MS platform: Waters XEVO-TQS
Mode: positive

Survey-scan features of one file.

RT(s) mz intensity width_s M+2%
518 181.751 1.1e6 44 -
518 141.610 1.1e6 28 -
518 214.914 1.1e6 25 -
518 214.722 9.6e5 19 -
518 305.500 9.4e5 54 -
518 256.334 9.2e5 22 -
518 180.023 7.2e5 28 -
521 117.665 5.0e6 47 -
521 199.933 3.6e6 38 -
521 98.266 3.5e6 32 -
521 199.869 2.9e6 41 -
521 178.806 2.6e6 41 -
521 178.934 2.4e6 60 -
521 199.229 2.4e6 28 -
521 161.905 2.3e6 66 -
521 171.700 2.1e6 22 -
521 303.772 2.0e6 35 -
521 178.614 1.9e6 38 -
521 256.975 1.9e6 35 -
521 138.536 1.9e6 41 -
521 256.270 1.9e6 28 -
521 198.653 1.9e6 44 -
521 256.526 1.8e6 25 -
521 257.231 1.7e6 32 -
521 415.030 1.7e6 32 -
521 213.826 1.6e6 54 -
521 143.978 1.6e6 19 -
521 372.973 1.4e6 28 -
521 182.135 1.3e6 32 -
521 163.825 1.3e6 60 -
521 199.485 1.3e6 32 -
521 144.875 1.3e6 89 -
521 158.960 1.2e6 35 -
521 305.180 1.2e6 51 -
521 298.330 1.2e6 25 -
521 171.956 1.1e6 22 -
521 172.084 9.5e5 35 -
524 97.881 6.6e6 28 -
524 97.945 6.0e6 32 -
524 181.367 6.0e6 35 -
524 157.871 5.8e6 28 -
524 180.535 5.6e6 35 -
524 158.127 5.4e6 41 -
524 98.202 5.2e6 25 -
524 158.255 5.2e6 35 -
524 157.935 5.1e6 38 -
524 97.753 4.9e6 32 -
524 158.319 3.5e6 38 -
524 198.845 3.1e6 22 -
524 139.433 3.1e6 35 -
524 297.818 3.0e6 38 -
524 98.330 2.7e6 25 -
524 199.293 2.7e6 38 -
524 179.126 2.7e6 41 -
524 200.381 2.6e6 25 -
524 255.950 2.6e6 28 -
524 256.847 2.4e6 25 -
524 178.678 2.0e6 51 -
524 98.842 1.8e6 25 -
524 256.142 1.8e6 41 -
524 144.811 1.7e6 73 -
524 214.210 1.7e6 32 -
524 142.058 1.7e6 25 -
524 144.106 1.6e6 32 -
524 149.740 1.5e6 44 -
524 415.094 1.5e6 19 -
524 256.911 1.5e6 22 -
524 144.747 1.5e6 44 -
524 179.062 1.4e6 66 -
524 143.722 1.3e6 19 -
524 305.436 1.3e6 101 -
524 171.892 1.2e6 44 -
524 144.619 1.2e6 123 -
524 330.915 1.1e6 22 -
527 141.097 3.0e6 32 -
527 141.161 2.9e6 38 -
527 178.998 2.6e6 41 -
527 179.254 2.6e6 38 -
527 200.125 2.6e6 35 -
527 164.145 2.5e6 13 -
527 200.189 2.4e6 44 -
527 161.969 2.1e6 54 -
527 200.253 2.1e6 51 -
527 144.170 1.9e6 32 -
527 213.890 1.9e6 25 -
527 161.649 1.9e6 63 -
527 149.996 1.8e6 76 -
527 150.060 1.7e6 57 -
527 297.434 1.4e6 35 -
527 162.289 1.4e6 79 -
527 172.212 1.2e6 28 -
527 144.042 1.1e6 32 -
527 163.953 1.1e6 38 -
527 141.866 1.1e6 25 -
527 141.930 9.7e5 35 -
527 172.148 9.4e5 22 -
527 270.034 9.4e5 35 -
527 124.964 9.4e5 35 -
527 333.731 8.6e5 19 -
531 118.433 3.3e6 82 -
531 162.097 2.8e6 57 -
531 198.909 2.8e6 38 -
531 200.061 2.4e6 51 -
531 179.318 1.7e6 38 -
531 143.914 1.5e6 41 -
531 143.850 1.5e6 41 -
531 164.017 1.4e6 28 -
531 395.058 1.3e6 44 -
531 164.209 1.1e6 44 -
534 140.777 2.8e6 35 -
534 333.475 2.7e6 79 -
534 214.082 1.9e6 41 -
534 149.868 1.7e6 51 -
534 361.322 1.3e6 32 -
534 278.933 1.2e6 111 -
534 159.024 1.1e6 35 -
537 138.728 4.4e6 47 -
537 138.600 2.9e6 44 -
537 305.244 1.5e6 44 -
537 214.850 1.4e6 28 -
537 279.317 1.3e6 22 -
537 213.570 1.3e6 32 -
537 158.447 1.1e6 35 -
537 394.866 8.8e5 25 -
537 372.845 7.4e5 25 -
540 161.841 2.6e6 54 -
540 150.125 1.4e6 47 -
540 162.353 1.2e6 38 -
540 427.769 1.2e6 35 -
540 178.550 1.2e6 25 -
540 360.746 7.7e5 19 -
543 360.490 2.5e6 47 -
543 150.189 1.9e6 19 -
543 279.061 1.8e6 25 -
543 150.317 1.3e6 76 -
543 163.761 1.3e6 76 -
543 427.577 1.2e6 57 -
543 508.296 7.7e5 19 -
546 507.336 1.6e6 44 -
546 278.997 1.4e6 28 -
546 268.114 1.3e6 28 -
546 145.067 1.2e6 32 -
550 162.225 2.0e6 54 -
550 178.742 1.7e6 57 -
550 304.668 1.4e6 70 -
550 150.381 1.1e6 66 -
553 119.073 1.1e6 60 -
553 427.641 1.1e6 76 -
553 361.066 7.8e5 25 -
556 162.033 2.2e6 73 -
556 360.874 1.5e6 32 -
556 465.921 1.1e6 19 -
559 508.168 1.9e6 35 -
559 360.938 1.3e6 114 -
559 145.195 1.1e6 44 -
562 149.676 9.4e5 38 -
562 145.131 9.4e5 38 -
562 428.153 8.9e5 28 -
562 545.615 6.8e5 19 -
565 428.217 1.7e6 35 -
565 163.953 9.7e5 19 -
569 118.881 6.8e5 19 -
572 144.939 1.8e6 13 -
572 428.025 1.4e6 92 -
575 199.229 1.5e6 22 -
575 279.125 1.2e6 32 -
575 508.296 1.0e6 38 -
575 165.042 7.2e5 28 -
575 507.272 7.0e5 35 -
578 297.754 1.0e6 13 -
578 628.251 9.0e5 32 -
578 428.089 8.8e5 28 -
578 564.242 8.3e5 44 -
581 163.889 1.5e6 57 -
581 305.564 1.1e6 32 -
581 198.717 8.3e5 25 -
584 305.116 1.3e6 28 -
584 564.434 6.0e5 25 -
588 361.130 1.6e6 22 -
588 428.281 1.1e6 60 -
588 361.066 9.5e5 25 -
588 199.677 7.1e5 28 -
591 361.194 1.3e6 95 -
591 279.317 6.2e5 35 -
591 465.857 5.8e5 19 -
594 303.708 1.5e6 32 -
594 360.746 1.5e6 47 -
594 150.125 1.1e6 25 -
594 361.450 1.0e6 16 -
597 427.705 1.0e6 60 -
597 163.761 9.1e5 47 -
597 427.769 9.0e5 13 -
600 304.924 9.5e5 35 -
600 305.180 6.2e5 19 -
603 124.003 9.2e5 28 -
603 304.860 9.2e5 19 -
603 200.253 8.3e5 28 -
603 519.626 6.4e5 25 -
603 164.081 5.8e5 47 -
603 395.186 5.6e5 35 -
607 144.555 9.4e5 22 -
607 334.243 6.5e5 22 -
610 427.961 1.2e6 47 -
610 145.003 1.0e6 51 -
610 428.089 9.6e5 44 -
610 278.677 6.8e5 57 -
613 97.689 1.0e6 19 -
613 144.939 9.2e5 70 -
613 520.394 9.2e5 28 -
619 304.988 1.1e6 54 -
619 563.858 1.1e6 51 -
619 144.683 8.9e5 25 -
622 124.131 1.2e6 28 -
622 304.796 8.6e5 44 -
622 145.195 7.4e5 73 -
622 279.125 6.7e5 51 -
622 564.370 5.2e5 16 -
625 278.741 9.6e5 38 -
625 150.189 9.3e5 41 -
629 279.189 1.2e6 57 -
632 149.804 1.2e6 82 -
632 361.322 1.1e6 63 -
632 200.189 7.1e5 25 -
632 519.882 5.7e5 28 -
632 118.945 5.4e5 28 -
635 422.264 1.0e6 16 -
635 144.875 9.9e5 19 -
635 519.690 6.8e5 22 -
638 145.131 1.1e6 32 -
638 145.003 6.0e5 16 -
641 149.676 1.2e6 44 -
641 394.866 1.1e6 32 -
644 179.254 1.1e6 60 -
644 119.137 1.0e6 22 -
644 278.869 7.4e5 28 -
648 395.122 9.0e5 57 -
648 305.500 8.8e5 51 -
648 178.934 8.2e5 28 -
648 144.811 5.5e5 25 -
651 140.009 3.4e6 16 -
651 361.002 1.2e6 120 -
651 518.986 8.4e5 32 -
651 395.058 7.9e5 44 -
651 521.035 7.5e5 25 -
651 333.859 6.7e5 32 -
654 149.868 9.9e5 25 -
654 371.116 9.1e5 19 -
654 145.067 6.4e5 25 -
654 138.985 6.1e5 19 -
657 161.713 8.2e5 38 -
657 520.394 5.0e5 32 -
660 671.969 9.5e5 22 -
663 304.924 8.0e5 28 -
663 279.189 6.7e5 28 -
663 672.353 5.4e5 51 -
663 149.932 4.4e5 25 -
667 304.476 2.8e6 28 -
667 333.987 7.2e5 32 -
667 508.296 7.0e5 22 -
670 428.857 8.2e5 25 -
670 361.066 8.2e5 57 -
670 720.871 7.8e5 22 -
670 476.099 6.8e5 22 -
670 395.186 6.0e5 16 -
673 428.153 8.8e5 95 -
673 279.253 8.1e5 70 -
673 360.746 7.2e5 32 -
673 305.500 6.7e5 35 -
676 164.081 1.1e6 25 -
676 305.180 9.8e5 123 -
676 507.336 9.8e5 73 -
679 140.073 2.5e6 19 -
679 394.994 7.1e5 60 -
679 181.367 6.2e5 25 -
682 278.677 9.7e5 35 -
682 361.194 8.2e5 54 -
682 797.551 7.4e5 22 -
682 394.866 5.6e5 32 -
682 427.705 5.3e5 32 -
686 508.104 1.8e6 19 -
686 162.161 1.2e6 38 -
686 427.769 7.2e5 25 -
686 509.001 5.1e5 25 -
689 563.986 6.5e5 35 -
692 149.740 1.1e6 35 -
692 422.264 1.0e6 28 -
692 427.577 7.2e5 22 -
692 278.869 7.0e5 25 -
692 394.930 6.2e5 47 -
692 520.075 6.1e5 41 -
695 304.796 1.1e6 32 -
695 360.874 1.1e6 76 -
698 179.254 5.8e5 25 -
701 139.689 1.0e6 57 -
701 783.981 7.0e5 25 -
705 161.969 1.1e6 60 -
705 564.050 1.0e6 35 -
705 178.998 8.6e5 95 -
705 667.424 5.8e5 28 -
708 360.682 1.6e6 28 -
708 421.944 1.3e6 13 -
708 178.806 7.9e5 51 -
708 563.922 7.3e5 41 -
708 782.765 7.2e5 32 -
711 118.433 2.9e6 35 -
711 162.097 1.4e6 13 -
711 360.746 1.1e6 35 -
711 371.116 8.1e5 35 -
711 564.242 7.0e5 51 -
711 305.564 5.8e5 25 -
711 279.061 5.6e5 19 -
714 361.002 1.2e6 16 -
714 508.296 8.1e5 79 -
714 395.058 7.1e5 28 -
714 361.450 6.6e5 28 -
717 520.459 1.2e6 35 -
717 507.848 1.0e6 54 -
717 179.126 1.0e6 51 -
717 395.250 8.5e5 47 -
717 428.089 7.8e5 35 -
717 163.633 7.7e5 22 -
720 361.386 1.1e6 41 -
720 181.175 9.4e5 104 -
720 520.267 6.5e5 22 -
724 178.870 7.5e5 54 -
724 361.578 7.2e5 38 -
724 179.254 6.3e5 66 -
727 179.190 6.0e5 25 -
730 360.426 3.2e6 28 -
730 476.162 5.2e5 44 -
733 305.436 1.1e6 130 -
733 179.062 1.1e6 108 -
733 584.533 6.0e5 32 -
736 797.103 8.8e5 25 -
736 797.423 8.6e5 32 -
736 422.200 8.6e5 25 -
736 564.178 8.1e5 35 -
736 149.676 7.0e5 35 -
739 305.116 1.5e6 66 -
739 783.789 9.2e5 25 -
739 761.003 7.5e5 28 -
739 279.189 6.4e5 32 -
739 178.934 6.1e5 35 -
739 333.923 6.0e5 32 -
739 334.307 5.2e5 41 -
743 303.708 1.5e6 25 -
746 360.490 2.9e6 47 -
746 428.281 8.3e5 13 -
746 359.082 8.1e5 35 -
749 161.713 1.5e6 25 -
749 361.450 9.2e5 47 -
749 149.804 8.3e5 47 -
749 797.231 7.9e5 47 -
749 360.938 7.8e5 44 -
749 674.273 6.6e5 28 -
752 124.195 9.2e5 35 -
752 508.232 6.9e5 38 -
755 180.855 9.2e5 28 -
755 507.272 8.3e5 22 -
758 508.040 1.2e6 89 -
762 507.528 9.9e5 28 -
762 797.487 6.4e5 41 -
762 278.933 6.3e5 25 -
762 305.564 6.2e5 73 -
762 520.459 6.0e5 22 -
765 304.924 1.4e6 79 -
765 139.753 1.1e6 35 -
765 118.497 1.0e6 70 -
765 179.318 1.0e6 22 -
765 162.033 7.0e5 92 -
768 178.742 9.3e5 32 -
768 144.875 8.2e5 44 -
768 348.007 6.0e5 28 -
768 149.868 5.4e5 19 -
771 519.818 9.5e5 32 -
771 644.189 5.3e5 51 -
774 144.939 9.8e5 25 -
774 721.895 5.5e5 38 -
777 331.683 1.8e6 44 -
777 507.400 8.4e5 89 -
777 337.252 5.8e5 25 -
781 145.067 9.2e5 38 -
781 359.722 8.8e5 32 -
781 520.331 7.5e5 35 -
784 507.720 1.5e6 19 -
784 149.996 1.4e6 22 -
784 161.905 1.1e6 54 -
784 161.649 1.0e6 47 -
784 161.841 9.9e5 38 -
784 181.111 7.4e5 32 -
784 667.104 6.4e5 41 -
787 520.138 9.2e5 32 -
787 394.930 7.7e5 63 -
790 162.225 1.5e6 28 -
790 139.689 1.2e6 57 -
790 476.419 9.9e5 35 -
790 279.317 9.8e5 25 -
790 181.303 7.1e5 19 -
790 797.423 6.5e5 19 -
790 334.179 5.4e5 19 -
